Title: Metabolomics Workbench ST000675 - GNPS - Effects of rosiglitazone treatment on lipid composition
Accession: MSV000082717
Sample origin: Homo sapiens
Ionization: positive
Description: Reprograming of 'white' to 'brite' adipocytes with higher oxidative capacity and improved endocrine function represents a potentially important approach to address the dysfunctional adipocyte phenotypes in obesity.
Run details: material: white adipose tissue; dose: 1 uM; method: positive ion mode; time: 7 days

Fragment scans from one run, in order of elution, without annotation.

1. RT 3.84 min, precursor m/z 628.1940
<mz>73.0501</mz><i>5</i>;<mz>147.0598</mz><i>1</i>;<mz>147.0682</mz><i>2</i>;<mz>149.0479</mz><i>2</i>;<mz>190.9993</mz><i>2</i>;<mz>207.0350</mz><i>9</i>;<mz>223.0647</mz><i>23</i>;<mz>241.0704</mz><i>2</i>;<mz>265.0233</mz><i>2</i>;<mz>267.0004</mz><i>23</i>;<mz>268.9935</mz><i>1</i>;<mz>281.0526</mz><i>25</i>;<mz>297.0856</mz><i>5</i>;<mz>339.0373</mz><i>1</i>;<mz>341.0008</mz><i>2</i>;<mz>341.0235</mz><i>14</i>;<mz>355.0714</mz><i>94</i>;<mz>355.0952</mz><i>3</i>;<mz>371.1017</mz><i>100</i>;<mz>429.0884</mz><i>16</i>;<mz>445.1221</mz><i>30</i>;<mz>503.9669</mz><i>3</i>;<mz>568.0477</mz><i>1</i>;<mz>593.1532</mz><i>11</i>;<mz>593.1753</mz><i>1</i>;<mz>611.1646</mz><i>8</i>;<mz>611.2826</mz><i>1</i>;<mz>628.1909</mz><i>52</i>

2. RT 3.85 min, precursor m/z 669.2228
<mz>59.0642</mz><i>23</i>;<mz>341.0009</mz><i>6</i>;<mz>414.2762</mz><i>3</i>;<mz>456.8994</mz><i>11</i>;<mz>544.9445</mz><i>16</i>;<mz>545.0327</mz><i>4</i>;<mz>547.1849</mz><i>16</i>;<mz>606.9214</mz><i>38</i>;<mz>606.9475</mz><i>13</i>;<mz>606.9840</mz><i>17</i>;<mz>669.2164</mz><i>100</i>

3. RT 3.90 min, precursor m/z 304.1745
<mz>69.0409</mz><i>2</i>;<mz>104.9902</mz><i>6</i>;<mz>113.0610</mz><i>100</i>;<mz>287.1530</mz><i>23</i>;<mz>287.1858</mz><i>37</i>;<mz>304.1727</mz><i>82</i>

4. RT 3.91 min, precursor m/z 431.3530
<mz>102.1249</mz><i>2</i>;<mz>165.0473</mz><i>1</i>;<mz>167.0670</mz><i>7</i>;<mz>167.0816</mz><i>5</i>;<mz>177.0925</mz><i>4</i>;<mz>189.0930</mz><i>5</i>;<mz>193.0877</mz><i>4</i>;<mz>233.1497</mz><i>4</i>;<mz>235.1311</mz><i>3</i>;<mz>298.2808</mz><i>5</i>;<mz>308.9538</mz><i>2</i>;<mz>348.1880</mz><i>4</i>;<mz>413.3474</mz><i>17</i>;<mz>414.2839</mz><i>4</i>;<mz>414.3140</mz><i>6</i>;<mz>414.3370</mz><i>2</i>;<mz>431.3506</mz><i>100</i>

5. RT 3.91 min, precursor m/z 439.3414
<mz>81.0750</mz><i>2</i>;<mz>109.0982</mz><i>5</i>;<mz>111.0896</mz><i>3</i>;<mz>121.0982</mz><i>6</i>;<mz>123.1203</mz><i>4</i>;<mz>361.3130</mz><i>2</i>;<mz>379.0894</mz><i>10</i>;<mz>439.3365</mz><i>100</i>

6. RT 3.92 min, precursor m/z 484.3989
<mz>59.0663</mz><i>4</i>;<mz>59.0767</mz><i>6</i>;<mz>187.1571</mz><i>5</i>;<mz>449.3663</mz><i>8</i>;<mz>467.3673</mz><i>12</i>;<mz>484.3980</mz><i>100</i>

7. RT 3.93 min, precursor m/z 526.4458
<mz>88.1140</mz><i>100</i>;<mz>177.1170</mz><i>7</i>;<mz>327.1982</mz><i>22</i>;<mz>375.3299</mz><i>10</i>;<mz>413.2674</mz><i>23</i>;<mz>449.3244</mz><i>7</i>;<mz>509.3458</mz><i>4</i>;<mz>509.3888</mz><i>16</i>

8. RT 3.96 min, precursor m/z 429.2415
<mz>88.1144</mz><i>10</i>;<mz>103.1311</mz><i>3</i>;<mz>165.0941</mz><i>2</i>;<mz>369.0387</mz><i>23</i>;<mz>429.2417</mz><i>100</i>

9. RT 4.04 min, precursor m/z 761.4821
<mz>179.1091</mz><i>4</i>;<mz>184.0711</mz><i>1</i>;<mz>203.1429</mz><i>2</i>;<mz>219.1738</mz><i>74</i>;<mz>576.2571</mz><i>1</i>;<mz>576.2681</mz><i>1</i>;<mz>688.3868</mz><i>4</i>;<mz>699.1833</mz><i>1</i>;<mz>744.4560</mz><i>11</i>;<mz>761.4818</mz><i>100</i>

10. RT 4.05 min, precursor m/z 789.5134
<mz>219.1780</mz><i>2</i>;<mz>362.9671</mz><i>1</i>;<mz>393.2852</mz><i>2</i>;<mz>398.3255</mz><i>1</i>;<mz>399.2527</mz><i>2</i>;<mz>604.5280</mz><i>1</i>;<mz>604.5470</mz><i>3</i>;<mz>665.2156</mz><i>2</i>;<mz>727.3280</mz><i>5</i>;<mz>729.2191</mz><i>1</i>;<mz>743.4566</mz><i>4</i>;<mz>744.4440</mz><i>1</i>;<mz>744.4709</mz><i>3</i>;<mz>745.2953</mz><i>3</i>;<mz>745.3550</mz><i>2</i>;<mz>771.5406</mz><i>6</i>;<mz>789.5145</mz><i>100</i>

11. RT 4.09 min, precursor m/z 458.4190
<mz>59.0611</mz><i>2</i>;<mz>88.0772</mz><i>2</i>;<mz>88.1134</mz><i>78</i>;<mz>95.0852</mz><i>2</i>;<mz>100.1143</mz><i>1</i>;<mz>119.0886</mz><i>1</i>;<mz>133.1010</mz><i>1</i>;<mz>135.1172</mz><i>2</i>;<mz>145.1042</mz><i>2</i>;<mz>163.1470</mz><i>2</i>;<mz>165.0909</mz><i>2</i>;<mz>173.1304</mz><i>2</i>;<mz>175.1453</mz><i>1</i>;<mz>189.1653</mz><i>4</i>;<mz>191.1810</mz><i>2</i>;<mz>211.1500</mz><i>2</i>;<mz>221.1784</mz><i>2</i>;<mz>227.1887</mz><i>1</i>;<mz>281.2923</mz><i>2</i>;<mz>286.1755</mz><i>1</i>;<mz>315.1723</mz><i>1</i>;<mz>315.1840</mz><i>2</i>;<mz>375.2466</mz><i>1</i>;<mz>377.3198</mz><i>2</i>;<mz>398.2915</mz><i>6</i>;<mz>399.3195</mz><i>4</i>;<mz>400.3299</mz><i>2</i>;<mz>405.3404</mz><i>3</i>;<mz>409.3600</mz><i>2</i>;<mz>423.2751</mz><i>1</i>;<mz>423.3621</mz><i>27</i>;<mz>440.3548</mz><i>6</i>;<mz>441.2765</mz><i>1</i>;<mz>441.3200</mz><i>3</i>;<mz>441.3707</mz><i>17</i>;<mz>458.4173</mz><i>100</i>

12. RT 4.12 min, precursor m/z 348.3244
<mz>55.0553</mz><i>2</i>;<mz>69.0393</mz><i>2</i>;<mz>69.0735</mz><i>2</i>;<mz>88.1123</mz><i>2</i>;<mz>93.0787</mz><i>2</i>;<mz>98.9857</mz><i>36</i>;<mz>112.0733</mz><i>3</i>;<mz>113.0592</mz><i>28</i>;<mz>121.1021</mz><i>3</i>;<mz>123.1169</mz><i>2</i>;<mz>137.1342</mz><i>1</i>;<mz>149.1340</mz><i>1</i>;<mz>174.9901</mz><i>7</i>;<mz>176.9873</mz><i>13</i>;<mz>223.0715</mz><i>1</i>;<mz>228.9648</mz><i>5</i>;<mz>229.1101</mz><i>2</i>;<mz>247.0595</mz><i>1</i>;<mz>252.9948</mz><i>21</i>;<mz>254.9966</mz><i>11</i>;<mz>263.1851</mz><i>1</i>;<mz>264.1454</mz><i>1</i>;<mz>265.1706</mz><i>2</i>;<mz>286.0369</mz><i>2</i>;<mz>288.0407</mz><i>5</i>;<mz>290.2111</mz><i>2</i>;<mz>299.1841</mz><i>3</i>;<mz>306.2047</mz><i>2</i>;<mz>313.1342</mz><i>2</i>;<mz>313.2701</mz><i>3</i>;<mz>331.0045</mz><i>75</i>;<mz>331.1726</mz><i>8</i>;<mz>331.2064</mz><i>2</i>;<mz>331.2770</mz><i>2</i>;<mz>331.3006</mz><i>4</i>;<mz>348.3272</mz><i>100</i>
